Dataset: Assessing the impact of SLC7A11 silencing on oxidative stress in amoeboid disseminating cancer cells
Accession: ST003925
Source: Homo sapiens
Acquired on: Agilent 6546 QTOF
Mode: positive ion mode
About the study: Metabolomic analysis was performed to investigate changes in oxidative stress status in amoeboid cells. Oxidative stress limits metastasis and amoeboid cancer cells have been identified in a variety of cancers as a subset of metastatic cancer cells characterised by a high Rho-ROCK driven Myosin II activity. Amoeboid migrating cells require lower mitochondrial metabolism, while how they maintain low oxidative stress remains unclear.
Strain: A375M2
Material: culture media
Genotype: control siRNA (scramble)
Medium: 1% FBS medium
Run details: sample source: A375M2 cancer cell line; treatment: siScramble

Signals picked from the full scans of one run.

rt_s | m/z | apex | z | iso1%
859 | 424.105 | 3.1e4 | 1 | 26
859 | 536.275 | 2.0e4 | - | -
859 | 514.294 | 1.0e4 | - | -
862 | 242.281 | 2.4e4 | - | -
862 | 589.445 | 1.0e4 | 1 | 41
865 | 116.939 | 7.1e3 | - | -
866 | 611.426 | 9.8e3 | - | -
867 | 689.209 | 7.3e3 | - | -
869 | 946.371 | 3.2e4 | 1 | 52
869 | 183.115 | 3.1e4 | - | -
869 | 1273.448 | 2.6e4 | 1 | 78
869 | 332.595 | 2.6e4 | 2 | 40
869 | 710.187 | 2.5e4 | 1 | 33
869 | 323.590 | 2.0e4 | 2 | 29
869 | 132.094 | 1.6e4 | - | -
869 | 481.164 | 1.2e4 | - | -
869 | 840.143 | 1.1e4 | 1 | 43
869 | 645.207 | 1.1e4 | 2 | 77
869 | 643.263 | 8.9e3 | - | -
869 | 315.602 | 7.6e3 | - | -
869 | 694.209 | 6.9e3 | - | -
870 | 248.139 | 3.4e4 | - | -
870 | 619.296 | 3.2e4 | 1 | 30
870 | 257.150 | 2.5e4 | - | -
870 | 320.135 | 1.3e4 | - | -
870 | 337.116 | 1.2e4 | - | -
870 | 104.063 | 7.3e3 | - | -
871 | 345.081 | 1.5e4 | - | -
873 | 316.111 | 1.1e4 | - | -
873 | 337.193 | 8.7e3 | - | -
876 | 539.146 | 1.6e4 | 1 | 29
876 | 501.190 | 7.9e3 | - | -
882 | 212.115 | 9.3e3 | - | -
883 | 147.078 | 1.6e4 | - | -
883 | 158.958 | 1.3e4 | - | -
884 | 320.254 | 3.2e4 | 1 | 26
884 | 336.248 | 1.6e4 | - | -
884 | 191.104 | 8.8e3 | - | -
885 | 345.082 | 8.7e3 | - | -
886 | 118.919 | 2.0e4 | - | -
